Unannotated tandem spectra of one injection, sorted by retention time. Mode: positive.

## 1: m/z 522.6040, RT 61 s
mz_array: [177.052, 184.883, 270.314, 271.316, 388.851, 456.842, 464.522, 519.484, 520.539, 520.582]
intensity_array: [63, 57, 100, 41, 57, 41, 40, 45, 42, 91]

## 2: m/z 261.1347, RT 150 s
mz_array: [136.999, 162.975, 180.936, 197.976, 202.043, 205.975, 213.062, 239.033, 259.123, 261.132]
intensity_array: [10, 15, 9, 10, 9, 9, 8, 8, 9, 100]

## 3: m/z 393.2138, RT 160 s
mz_array: [140.068, 149.021, 153.096, 178.032, 195.127, 319.127, 325.157, 327.044, 391.105, 393.209]
intensity_array: [7, 12, 7, 7, 9, 7, 11, 7, 8, 100]

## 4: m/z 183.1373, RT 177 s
mz_array: [97.967, 113.962, 140.065, 141.958, 143.981, 156.136, 159.966, 162.975, 164.065, 183.135]
intensity_array: [19, 12, 12, 18, 13, 21, 15, 13, 19, 100]

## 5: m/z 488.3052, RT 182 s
mz_array: [119.086, 212.133, 412.284, 413.265, 414.272, 416.178, 416.276, 470.288, 471.291, 488.299]
intensity_array: [4, 3, 6, 11, 7, 3, 4, 10, 5, 100]

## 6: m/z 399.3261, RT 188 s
mz_array: [109.103, 169.086, 224.197, 308.222, 309.223, 339.198, 340.246, 341.253, 342.257, 399.321]
intensity_array: [5, 6, 14, 47, 8, 6, 80, 27, 8, 100]

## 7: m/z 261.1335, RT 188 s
mz_array: [155.006, 163.135, 174.946, 180.981, 181.117, 183.809, 188.151, 189.097, 242.129, 261.130]
intensity_array: [10, 9, 9, 9, 16, 10, 11, 13, 9, 100]

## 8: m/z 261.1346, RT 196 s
mz_array: [137.009, 156.205, 181.083, 186.226, 219.091, 241.167, 251.803, 259.121, 259.260, 261.131]
intensity_array: [12, 11, 10, 10, 13, 10, 10, 11, 10, 100]

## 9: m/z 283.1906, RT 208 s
mz_array: [123.082, 133.084, 144.003, 147.956, 149.145, 212.037, 222.186, 239.116, 281.126, 283.187]
intensity_array: [7, 9, 7, 7, 7, 7, 7, 7, 7, 100]

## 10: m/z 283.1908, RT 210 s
mz_array: [135.084, 158.996, 179.175, 197.078, 213.116, 230.036, 244.095, 265.177, 279.147, 283.187]
intensity_array: [5, 5, 6, 6, 5, 5, 6, 7, 5, 100]

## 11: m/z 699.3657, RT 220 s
mz_array: [339.367, 419.294, 532.288, 535.346, 537.288, 612.797, 619.694, 626.037, 632.728, 679.712]
intensity_array: [72, 72, 72, 75, 100, 87, 72, 79, 72, 78]

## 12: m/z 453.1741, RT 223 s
mz_array: [200.031, 251.083, 251.130, 278.831, 315.893, 316.997, 317.185, 335.021, 335.097, 338.073]
intensity_array: [77, 72, 72, 77, 79, 81, 88, 91, 100, 97]

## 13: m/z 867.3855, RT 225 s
mz_array: [437.199, 453.167, 454.171, 455.169, 456.168]
intensity_array: [5, 100, 30, 11, 7]

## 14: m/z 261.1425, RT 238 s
mz_array: [132.094, 167.084, 180.957, 197.140, 205.080, 206.087, 211.065, 219.940, 259.161, 259.282]
intensity_array: [30, 23, 36, 24, 100, 32, 26, 24, 23, 34]

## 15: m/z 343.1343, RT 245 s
mz_array: [113.069, 133.081, 163.077, 171.111, 262.939, 286.137, 299.174, 331.776, 341.209, 343.129]
intensity_array: [9, 10, 12, 10, 9, 9, 10, 8, 9, 100]

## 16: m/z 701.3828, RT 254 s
mz_array: [107.967, 289.094, 324.892, 390.162, 492.073, 539.315, 565.456, 632.088, 665.216, 698.848]
intensity_array: [23, 26, 25, 24, 26, 100, 30, 25, 26, 25]

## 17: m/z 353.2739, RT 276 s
mz_array: [121.099, 132.085, 173.132, 187.140, 243.209, 261.219, 262.228, 311.216, 335.257, 353.269]
intensity_array: [14, 16, 33, 13, 26, 100, 41, 26, 27, 62]

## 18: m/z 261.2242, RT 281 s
mz_array: [111.046, 127.884, 155.134, 162.976, 177.063, 188.113, 202.938, 241.946, 243.205, 261.221]
intensity_array: [69, 56, 57, 63, 63, 62, 62, 60, 80, 100]

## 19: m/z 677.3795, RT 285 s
mz_array: [158.958, 332.288, 341.832, 515.319, 518.789, 593.477, 599.300, 607.146, 653.107, 677.373]
intensity_array: [7, 7, 9, 16, 7, 6, 7, 9, 7, 100]

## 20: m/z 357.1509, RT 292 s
mz_array: [144.072, 220.934, 257.105, 313.083, 313.184, 314.180, 331.180, 333.195, 355.188, 357.147]
intensity_array: [5, 7, 5, 4, 10, 7, 7, 7, 16, 100]

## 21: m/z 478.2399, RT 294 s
mz_array: [351.132, 369.131, 370.144, 392.152, 393.161, 408.149, 410.170, 411.180, 428.173, 478.234]
intensity_array: [2, 3, 1, 1, 1, 1, 2, 1, 1, 100]

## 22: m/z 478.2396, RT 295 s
mz_array: [351.128, 392.152, 393.156, 394.151, 410.168, 411.173, 428.181, 453.085, 476.355, 478.232]
intensity_array: [2, 2, 2, 2, 2, 3, 1, 2, 2, 100]

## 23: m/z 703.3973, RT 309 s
mz_array: [226.948, 339.201, 340.856, 430.905, 456.144, 541.324, 602.151, 614.319, 620.639, 632.096]
intensity_array: [98, 57, 54, 54, 51, 100, 56, 60, 58, 54]

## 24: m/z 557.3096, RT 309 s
mz_array: [239.233, 240.238, 257.251, 276.268, 313.273, 314.272, 331.280, 332.286, 360.190, 480.106]
intensity_array: [35, 16, 15, 9, 100, 25, 69, 39, 10, 10]

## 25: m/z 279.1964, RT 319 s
mz_array: [95.053, 103.860, 121.099, 121.897, 137.133, 149.023, 151.113, 212.997, 260.100, 263.152]
intensity_array: [68, 100, 71, 68, 65, 77, 66, 75, 69, 68]

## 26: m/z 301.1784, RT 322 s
mz_array: [122.088, 135.091, 162.970, 173.134, 208.186, 251.108, 261.148, 282.285, 299.186, 301.174]
intensity_array: [4, 5, 4, 4, 5, 4, 4, 4, 5, 100]

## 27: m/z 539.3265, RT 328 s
mz_array: [236.914, 265.216, 293.158, 336.932, 489.499, 498.507, 536.324, 537.336, 537.812, 539.318]
intensity_array: [2, 2, 2, 2, 3, 2, 4, 14, 2, 100]

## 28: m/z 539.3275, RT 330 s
mz_array: [198.169, 324.909, 407.915, 437.171, 455.788, 468.744, 528.218, 529.536, 536.808, 537.337]
intensity_array: [11, 10, 11, 11, 11, 12, 12, 12, 13, 100]

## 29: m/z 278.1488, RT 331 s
mz_array: [94.022, 147.031, 197.117, 225.109, 233.036, 245.224, 250.113, 268.004, 269.140, 270.143]
intensity_array: [58, 86, 96, 49, 50, 47, 48, 59, 100, 54]

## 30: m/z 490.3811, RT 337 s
mz_array: [104.106, 132.101, 365.144, 366.150, 383.150, 401.162, 406.168, 407.166, 442.195, 487.372]
intensity_array: [100, 25, 57, 27, 46, 24, 32, 47, 42, 30]

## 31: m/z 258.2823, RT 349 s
mz_array: [135.119, 175.107, 189.004, 189.168, 237.985, 239.148, 240.258, 249.138, 256.258, 256.297]
intensity_array: [33, 25, 27, 25, 29, 26, 25, 26, 40, 100]

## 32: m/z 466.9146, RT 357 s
mz_array: [126.969, 183.997, 185.996, 257.946, 259.942, 274.972, 276.974, 428.934, 463.920, 464.910]
intensity_array: [12, 18, 17, 38, 42, 17, 14, 16, 30, 100]

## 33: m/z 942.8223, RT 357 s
mz_array: [410.943, 444.925, 446.916, 448.920, 480.899, 482.896, 483.890, 484.892, 485.899, 486.889]
intensity_array: [17, 19, 16, 24, 33, 100, 23, 45, 16, 34]

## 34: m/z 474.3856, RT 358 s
mz_array: [144.101, 236.150, 305.909, 351.137, 371.157, 413.381, 441.267, 451.147, 457.376, 474.379]
intensity_array: [3, 17, 2, 2, 2, 3, 2, 2, 3, 100]

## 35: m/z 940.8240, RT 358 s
mz_array: [350.987, 408.945, 410.943, 444.936, 480.901, 481.903, 482.896, 483.899, 484.893, 486.892]
intensity_array: [12, 18, 18, 12, 60, 15, 100, 23, 48, 15]

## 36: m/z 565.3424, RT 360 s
mz_array: [138.035, 183.021, 183.865, 201.113, 358.003, 371.159, 433.898, 484.899, 486.884, 504.865]
intensity_array: [67, 61, 66, 63, 64, 75, 66, 86, 100, 63]

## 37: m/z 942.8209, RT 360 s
mz_array: [408.948, 410.941, 412.942, 444.930, 446.922, 480.898, 482.896, 484.895, 485.899, 486.897]
intensity_array: [14, 24, 13, 15, 34, 37, 100, 52, 14, 23]

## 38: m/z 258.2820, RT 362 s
mz_array: [128.078, 140.969, 173.970, 189.160, 207.174, 212.971, 228.156, 245.130, 256.258, 256.297]
intensity_array: [18, 18, 23, 37, 26, 20, 17, 19, 42, 100]

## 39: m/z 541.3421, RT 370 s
mz_array: [52.905, 225.043, 225.064, 261.086, 264.931, 301.145, 475.163, 498.483, 499.001, 539.307]
intensity_array: [63, 61, 60, 66, 58, 60, 71, 100, 60, 82]

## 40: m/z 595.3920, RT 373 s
mz_array: [127.037, 173.079, 189.097, 259.888, 301.140, 360.851, 371.310, 469.244, 552.799, 591.428]
intensity_array: [77, 80, 86, 77, 83, 96, 100, 84, 75, 99]

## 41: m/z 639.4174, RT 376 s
mz_array: [95.049, 155.080, 217.165, 226.946, 400.146, 418.006, 444.056, 619.074, 636.456, 637.253]
intensity_array: [76, 84, 74, 93, 76, 75, 78, 78, 100, 82]

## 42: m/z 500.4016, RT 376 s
mz_array: [133.081, 144.105, 166.084, 236.148, 237.153, 244.128, 407.048, 438.217, 483.378, 497.319]
intensity_array: [14, 13, 16, 100, 13, 14, 14, 14, 14, 15]

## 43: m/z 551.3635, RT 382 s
mz_array: [210.117, 215.094, 236.146, 397.860, 448.188, 525.992, 540.631, 543.959, 549.296, 549.387]
intensity_array: [72, 100, 73, 66, 66, 82, 65, 69, 97, 79]

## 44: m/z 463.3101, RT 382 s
mz_array: [111.038, 126.977, 217.068, 259.949, 315.196, 338.168, 420.195, 421.186, 460.395, 461.405]
intensity_array: [16, 18, 19, 28, 16, 22, 24, 16, 100, 36]

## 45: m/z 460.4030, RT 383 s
mz_array: [111.040, 121.061, 162.115, 190.042, 315.182, 393.217, 419.178, 441.141, 458.342, 460.398]
intensity_array: [15, 16, 16, 16, 27, 16, 20, 15, 18, 100]

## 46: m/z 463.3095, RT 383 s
mz_array: [157.084, 175.953, 289.957, 329.127, 374.771, 377.193, 388.088, 439.062, 460.399, 461.398]
intensity_array: [11, 11, 9, 12, 9, 13, 11, 11, 67, 100]

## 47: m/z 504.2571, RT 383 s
mz_array: [155.068, 262.107, 300.903, 325.024, 340.063, 359.206, 421.214, 485.351, 486.358, 502.374]
intensity_array: [77, 56, 62, 55, 65, 56, 79, 85, 65, 100]

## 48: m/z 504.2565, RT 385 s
mz_array: [177.111, 359.201, 363.165, 420.186, 421.828, 444.220, 485.345, 486.339, 487.345, 502.373]
intensity_array: [37, 49, 40, 63, 45, 44, 94, 90, 42, 100]

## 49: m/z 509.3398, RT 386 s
mz_array: [226.945, 317.129, 381.179, 421.223, 423.198, 477.485, 505.254, 506.248, 507.243, 507.327]
intensity_array: [7, 8, 6, 12, 6, 7, 7, 21, 21, 100]

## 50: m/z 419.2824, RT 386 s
mz_array: [142.055, 155.075, 227.156, 281.212, 359.986, 363.199, 378.995, 385.190, 403.266, 413.089]
intensity_array: [100, 60, 62, 62, 58, 64, 57, 71, 59, 56]

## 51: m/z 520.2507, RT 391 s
mz_array: [150.968, 315.023, 432.235, 439.942, 465.251, 503.327, 517.241, 517.377, 518.233, 518.384]
intensity_array: [43, 37, 39, 35, 35, 39, 37, 38, 39, 100]

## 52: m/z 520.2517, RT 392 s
mz_array: [186.109, 288.924, 394.912, 435.499, 453.156, 462.221, 477.884, 482.263, 485.287, 518.396]
intensity_array: [77, 85, 83, 79, 100, 80, 80, 80, 92, 100]

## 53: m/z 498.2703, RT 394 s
mz_array: [147.044, 164.067, 183.020, 200.048, 202.037, 226.948, 466.236, 467.239, 468.231, 469.230]
intensity_array: [13, 8, 10, 9, 10, 14, 100, 27, 43, 15]

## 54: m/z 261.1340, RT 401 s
mz_array: [101.952, 118.104, 150.826, 181.053, 203.003, 227.105, 258.285, 259.147, 259.279, 261.131]
intensity_array: [7, 7, 7, 8, 7, 7, 7, 7, 16, 100]

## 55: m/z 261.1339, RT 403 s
mz_array: [113.052, 116.103, 145.104, 190.160, 210.920, 238.944, 246.222, 258.273, 259.277, 261.130]
intensity_array: [7, 7, 7, 6, 6, 6, 7, 7, 19, 100]

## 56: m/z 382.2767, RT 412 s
mz_array: [188.861, 201.082, 289.171, 308.193, 320.183, 335.190, 341.217, 347.421, 353.199, 382.271]
intensity_array: [10, 9, 9, 9, 9, 16, 9, 10, 21, 100]

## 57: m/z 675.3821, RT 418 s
mz_array: [90.031, 107.966, 285.985, 348.280, 349.173, 349.222, 350.177, 486.099, 542.117, 555.868]
intensity_array: [7, 7, 7, 11, 100, 7, 35, 7, 7, 8]

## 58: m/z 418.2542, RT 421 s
mz_array: [107.970, 133.086, 171.087, 226.947, 349.171, 351.171, 351.248, 367.001, 370.866, 393.256]
intensity_array: [55, 100, 59, 60, 90, 54, 61, 89, 60, 71]

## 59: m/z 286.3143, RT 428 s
mz_array: [154.132, 161.100, 182.161, 183.178, 187.145, 227.114, 268.298, 284.289, 284.330, 286.310]
intensity_array: [2, 2, 2, 2, 2, 2, 2, 2, 14, 100]

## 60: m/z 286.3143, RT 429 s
mz_array: [114.134, 141.019, 187.834, 222.040, 225.177, 247.974, 264.199, 284.295, 284.329, 286.310]
intensity_array: [1, 2, 2, 1, 1, 2, 2, 2, 13, 100]

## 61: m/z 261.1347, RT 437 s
mz_array: [152.982, 179.146, 180.999, 181.157, 210.128, 219.094, 226.910, 237.917, 252.030, 259.281]
intensity_array: [38, 43, 37, 40, 41, 51, 45, 43, 35, 100]

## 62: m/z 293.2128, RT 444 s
mz_array: [140.108, 158.968, 160.133, 168.039, 201.116, 205.021, 226.951, 252.122, 291.191, 291.215]
intensity_array: [18, 24, 100, 16, 16, 17, 16, 16, 39, 26]

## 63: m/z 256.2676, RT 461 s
mz_array: [64.036, 133.082, 139.108, 172.175, 189.086, 214.228, 215.065, 225.922, 231.905, 236.939]
intensity_array: [68, 79, 82, 86, 74, 82, 74, 73, 71, 100]

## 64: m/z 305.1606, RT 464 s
mz_array: [128.953, 148.906, 149.130, 175.135, 191.113, 230.899, 273.084, 303.108, 303.134, 305.157]
intensity_array: [10, 12, 9, 8, 10, 8, 8, 9, 10, 100]

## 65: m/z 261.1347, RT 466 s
mz_array: [153.164, 164.916, 186.220, 220.925, 227.089, 245.083, 258.286, 259.082, 259.109, 259.279]
intensity_array: [34, 34, 36, 52, 40, 34, 45, 34, 40, 100]

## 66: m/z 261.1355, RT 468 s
mz_array: [192.939, 199.134, 210.925, 219.096, 219.937, 238.953, 259.078, 259.109, 259.189, 259.280]
intensity_array: [29, 39, 33, 29, 28, 29, 68, 32, 38, 100]

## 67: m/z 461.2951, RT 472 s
mz_array: [109.097, 194.144, 213.273, 219.093, 270.977, 288.096, 288.931, 399.199, 418.218, 458.320]
intensity_array: [93, 82, 81, 93, 93, 100, 91, 81, 91, 98]

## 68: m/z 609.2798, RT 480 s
mz_array: [226.954, 450.948, 476.211, 487.220, 515.255, 531.237, 550.251, 578.251, 591.260, 592.265]
intensity_array: [46, 39, 55, 40, 51, 61, 100, 41, 43, 83]

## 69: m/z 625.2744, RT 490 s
mz_array: [288.921, 313.271, 362.930, 451.217, 466.234, 493.259, 537.240, 538.255, 565.236, 623.244]
intensity_array: [61, 45, 42, 56, 67, 50, 47, 100, 59, 43]

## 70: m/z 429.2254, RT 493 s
mz_array: [213.012, 221.993, 226.951, 313.281, 350.693, 363.905, 411.134, 414.255, 427.231, 427.299]
intensity_array: [41, 40, 92, 42, 47, 40, 44, 53, 100, 54]

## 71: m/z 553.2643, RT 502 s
mz_array: [226.953, 229.802, 265.968, 283.184, 418.870, 419.175, 452.461, 509.997, 532.276, 551.353]
intensity_array: [38, 32, 31, 27, 36, 45, 28, 39, 30, 100]

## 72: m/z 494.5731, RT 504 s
mz_array: [226.950, 288.919, 355.106, 384.239, 423.182, 424.897, 444.192, 479.260, 491.325, 492.363]
intensity_array: [100, 58, 90, 57, 58, 80, 64, 66, 56, 56]

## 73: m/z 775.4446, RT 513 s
mz_array: [156.134, 162.183, 226.946, 232.138, 399.210, 400.213, 401.210, 634.871, 772.489, 773.577]
intensity_array: [6, 6, 11, 6, 100, 16, 12, 6, 7, 6]

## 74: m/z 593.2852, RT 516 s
mz_array: [288.919, 301.145, 447.226, 460.227, 505.217, 533.249, 534.256, 590.384, 590.424, 591.372]
intensity_array: [24, 25, 24, 25, 37, 100, 31, 33, 28, 26]

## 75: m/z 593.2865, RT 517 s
mz_array: [390.112, 433.253, 460.224, 462.234, 469.252, 533.249, 534.251, 546.812, 590.417, 591.256]
intensity_array: [14, 14, 23, 19, 17, 100, 42, 14, 22, 25]

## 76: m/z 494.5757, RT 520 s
mz_array: [220.921, 283.262, 288.919, 322.739, 331.939, 436.231, 448.293, 453.258, 485.349, 492.207]
intensity_array: [55, 77, 100, 67, 57, 55, 71, 84, 57, 62]

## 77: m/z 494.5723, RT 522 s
mz_array: [220.927, 226.951, 270.309, 363.146, 373.224, 429.205, 485.319, 491.304, 492.300, 494.566]
intensity_array: [5, 9, 4, 5, 6, 5, 5, 8, 8, 100]

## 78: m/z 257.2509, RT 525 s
mz_array: [103.071, 117.091, 135.116, 159.135, 160.086, 173.154, 177.161, 181.157, 204.201, 257.247]
intensity_array: [7, 8, 9, 12, 7, 8, 7, 7, 8, 100]

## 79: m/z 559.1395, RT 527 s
mz_array: [85.062, 288.923, 301.211, 302.212, 362.923, 404.262, 420.933, 443.846, 492.125, 557.324]
intensity_array: [10, 15, 100, 31, 12, 10, 12, 12, 13, 12]

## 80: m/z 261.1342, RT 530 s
mz_array: [95.088, 172.933, 187.058, 199.913, 212.997, 258.277, 259.074, 259.153, 259.284, 261.130]
intensity_array: [4, 5, 5, 5, 4, 4, 11, 4, 6, 100]

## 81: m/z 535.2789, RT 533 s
mz_array: [133.061, 265.964, 405.213, 433.242, 435.256, 448.227, 506.221, 507.277, 508.283, 533.252]
intensity_array: [39, 39, 42, 37, 57, 40, 54, 100, 46, 60]

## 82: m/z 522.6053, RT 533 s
mz_array: [184.884, 214.843, 252.875, 270.308, 288.917, 309.194, 320.850, 354.078, 457.838, 520.582]
intensity_array: [49, 61, 55, 100, 51, 63, 53, 50, 58, 91]

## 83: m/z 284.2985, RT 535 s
mz_array: [97.099, 122.086, 125.089, 135.109, 144.136, 149.127, 163.036, 218.920, 248.240, 253.074]
intensity_array: [88, 68, 74, 70, 75, 71, 80, 87, 100, 71]

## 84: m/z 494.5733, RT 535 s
mz_array: [226.947, 229.069, 269.106, 274.791, 288.917, 292.150, 362.915, 426.693, 476.849, 492.173]
intensity_array: [94, 100, 78, 78, 80, 87, 96, 82, 87, 82]

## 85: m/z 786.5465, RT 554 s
mz_array: [213.172, 226.946, 239.963, 265.968, 362.924, 431.154, 498.903, 522.606, 610.502, 611.509]
intensity_array: [47, 73, 40, 38, 63, 43, 40, 43, 100, 60]

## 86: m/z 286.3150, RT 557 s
mz_array: [155.183, 158.970, 188.869, 215.108, 220.926, 242.959, 255.956, 268.311, 275.223, 284.296]
intensity_array: [29, 31, 30, 36, 26, 26, 32, 33, 29, 100]

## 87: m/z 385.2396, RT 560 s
mz_array: [189.091, 287.123, 310.841, 322.124, 360.999, 382.253, 382.441, 383.236, 383.281, 383.457]
intensity_array: [66, 67, 63, 75, 66, 78, 86, 100, 91, 81]

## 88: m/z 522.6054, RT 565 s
mz_array: [251.272, 257.095, 315.850, 320.857, 408.933, 438.174, 457.829, 485.766, 503.261, 520.576]
intensity_array: [79, 100, 77, 72, 86, 85, 82, 86, 88, 94]

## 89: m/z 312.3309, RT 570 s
mz_array: [106.955, 135.047, 247.034, 256.259, 276.910, 309.697, 310.132, 310.310]
intensity_array: [43, 53, 40, 48, 57, 52, 54, 100]

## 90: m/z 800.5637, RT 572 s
mz_array: [226.951, 288.914, 321.238, 362.927, 398.290, 624.513, 625.518, 626.518, 744.874, 782.524]
intensity_array: [21, 14, 14, 16, 16, 100, 70, 36, 14, 15]

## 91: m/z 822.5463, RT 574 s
mz_array: [129.991, 226.946, 265.968, 430.913, 596.295, 596.388, 804.523, 806.531, 819.495, 820.473]
intensity_array: [48, 65, 47, 50, 100, 68, 72, 56, 56, 47]

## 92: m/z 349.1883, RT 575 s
mz_array: [248.896, 250.258, 301.898, 349.184]
intensity_array: [7, 9, 8, 100]

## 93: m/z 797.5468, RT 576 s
mz_array: [158.968, 226.953, 261.154, 383.319, 398.290, 570.426, 624.515, 625.512, 738.350, 793.561]
intensity_array: [9, 14, 9, 11, 11, 10, 100, 17, 10, 11]

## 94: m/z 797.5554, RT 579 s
mz_array: [184.071, 270.984, 344.279, 362.925, 434.209, 516.329, 624.515, 625.521, 795.511, 795.559]
intensity_array: [12, 10, 10, 13, 10, 11, 100, 36, 11, 10]

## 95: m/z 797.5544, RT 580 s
mz_array: [233.174, 362.942, 377.849, 432.258, 624.518, 625.522, 634.882, 789.120, 795.525, 797.550]
intensity_array: [12, 11, 12, 12, 100, 59, 20, 14, 20, 18]

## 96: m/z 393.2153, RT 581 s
mz_array: [149.026, 150.021, 158.963, 183.956, 243.735, 313.167]
intensity_array: [82, 100, 89, 79, 68, 66]

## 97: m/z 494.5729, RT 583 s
mz_array: [214.151, 220.929, 242.854, 259.109, 324.363, 327.922, 353.131, 362.944, 463.280, 492.336]
intensity_array: [98, 84, 81, 100, 82, 79, 84, 79, 88, 91]

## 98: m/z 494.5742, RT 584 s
mz_array: [226.952, 288.923, 355.311, 361.241, 362.921, 437.235, 453.852, 462.251, 463.279, 491.308]
intensity_array: [100, 63, 43, 42, 71, 55, 39, 38, 91, 61]

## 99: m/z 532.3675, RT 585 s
mz_array: [210.114, 221.140, 232.123, 251.819, 397.087, 521.367, 521.863, 529.305, 529.879, 530.530]
intensity_array: [65, 42, 42, 44, 42, 68, 63, 76, 53, 100]

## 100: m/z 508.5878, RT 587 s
mz_array: [183.027, 226.949, 254.139, 256.268, 270.311, 306.888, 311.258, 488.467, 505.336, 506.354]
intensity_array: [59, 67, 63, 74, 62, 100, 72, 75, 96, 68]

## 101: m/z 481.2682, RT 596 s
mz_array: [135.003, 225.220, 226.949, 247.201, 265.959, 396.156, 447.052, 463.306, 479.179, 481.263]
intensity_array: [8, 8, 8, 8, 8, 8, 7, 7, 8, 100]

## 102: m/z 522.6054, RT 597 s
mz_array: [184.886, 186.887, 270.318, 271.315, 388.853, 455.269, 477.828, 485.783, 520.315, 520.579]
intensity_array: [50, 36, 100, 34, 45, 32, 38, 41, 39, 78]

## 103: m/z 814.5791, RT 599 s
mz_array: [226.948, 247.826, 259.200, 313.277, 430.932, 539.310, 589.475, 638.521, 733.814, 811.571]
intensity_array: [69, 35, 47, 40, 30, 30, 55, 100, 31, 36]

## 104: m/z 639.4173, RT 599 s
mz_array: [215.089, 226.949, 227.954, 360.685, 434.860, 460.277, 569.292, 569.322, 636.415, 637.375]
intensity_array: [43, 100, 40, 45, 39, 37, 50, 47, 44, 48]

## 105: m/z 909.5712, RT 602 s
mz_array: [226.952, 362.921, 430.918, 522.595, 631.334, 632.326, 681.340, 702.861, 770.893, 838.841]
intensity_array: [40, 20, 23, 19, 100, 28, 51, 19, 28, 19]

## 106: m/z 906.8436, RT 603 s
mz_array: [226.952, 335.258, 347.089, 564.472, 631.324, 632.327, 634.890, 682.347, 747.506, 748.498]
intensity_array: [68, 74, 42, 45, 100, 95, 39, 56, 41, 53]

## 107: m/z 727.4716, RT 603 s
mz_array: [199.097, 226.958, 229.221, 257.095, 265.984, 536.483, 592.818, 685.423, 686.439, 723.482]
intensity_array: [58, 100, 74, 55, 59, 68, 89, 68, 55, 66]

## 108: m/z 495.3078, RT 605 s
mz_array: [158.960, 213.258, 226.947, 294.934, 362.926, 453.777, 463.274, 463.784, 492.547, 493.224]
intensity_array: [13, 12, 100, 16, 30, 12, 29, 14, 17, 15]

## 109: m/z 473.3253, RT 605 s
mz_array: [249.067, 250.076, 305.129, 306.132, 361.191, 362.199, 417.252, 418.256, 419.260, 470.338]
intensity_array: [55, 16, 47, 15, 52, 37, 100, 57, 15, 17]

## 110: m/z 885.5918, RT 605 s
mz_array: [410.471, 411.470, 413.265, 414.263, 494.563, 495.297, 496.299, 497.304, 575.263]
intensity_array: [19, 7, 30, 9, 11, 100, 31, 7, 7]

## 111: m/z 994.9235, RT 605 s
mz_array: [379.141, 417.255, 474.325, 518.371, 519.369, 520.571, 522.594, 523.596, 524.596, 855.837]
intensity_array: [5, 10, 6, 12, 6, 10, 100, 35, 9, 6]

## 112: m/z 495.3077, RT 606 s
mz_array: [158.962, 226.949, 288.919, 362.920, 413.267, 430.918, 473.310, 474.316, 492.553, 493.220]
intensity_array: [17, 100, 20, 31, 15, 23, 22, 20, 15, 28]

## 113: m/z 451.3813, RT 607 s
mz_array: [261.887, 292.871, 413.264, 414.267, 416.769, 419.259, 432.380, 435.237, 448.224, 449.207]
intensity_array: [18, 18, 100, 26, 24, 20, 19, 24, 22, 27]

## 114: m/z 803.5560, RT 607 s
mz_array: [135.007, 226.948, 301.133, 410.469, 413.263, 414.269, 415.274, 498.903, 528.939, 801.542]
intensity_array: [12, 36, 13, 21, 100, 14, 23, 15, 13, 12]

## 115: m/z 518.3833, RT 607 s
mz_array: [305.131, 361.187, 362.189, 417.252, 451.371, 452.370, 473.313, 474.320, 486.286, 516.503]
intensity_array: [49, 75, 32, 60, 93, 21, 100, 41, 24, 21]

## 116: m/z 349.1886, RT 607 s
mz_array: [203.105, 214.976, 218.792, 264.884, 301.199, 347.140]
intensity_array: [64, 59, 54, 61, 70, 100]

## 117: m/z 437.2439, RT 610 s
mz_array: [184.889, 186.892, 252.865, 286.806, 320.853, 325.250, 371.158, 400.723, 407.268, 430.096]
intensity_array: [83, 47, 46, 54, 100, 47, 49, 53, 60, 48]

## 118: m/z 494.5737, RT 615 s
mz_array: [226.952, 288.918, 294.938, 362.922, 427.279, 451.758, 473.249, 492.285, 492.541, 492.805]
intensity_array: [100, 55, 29, 21, 37, 20, 20, 35, 24, 22]

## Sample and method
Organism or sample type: Cyanobacteria
Acquired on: maXis
Preparation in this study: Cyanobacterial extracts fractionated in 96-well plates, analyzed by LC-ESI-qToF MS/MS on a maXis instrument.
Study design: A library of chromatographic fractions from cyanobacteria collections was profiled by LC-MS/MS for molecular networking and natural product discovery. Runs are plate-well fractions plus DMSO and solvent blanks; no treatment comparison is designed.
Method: LC-ESI-qToF MS/MS, maXis
Title: Cyanobacteria
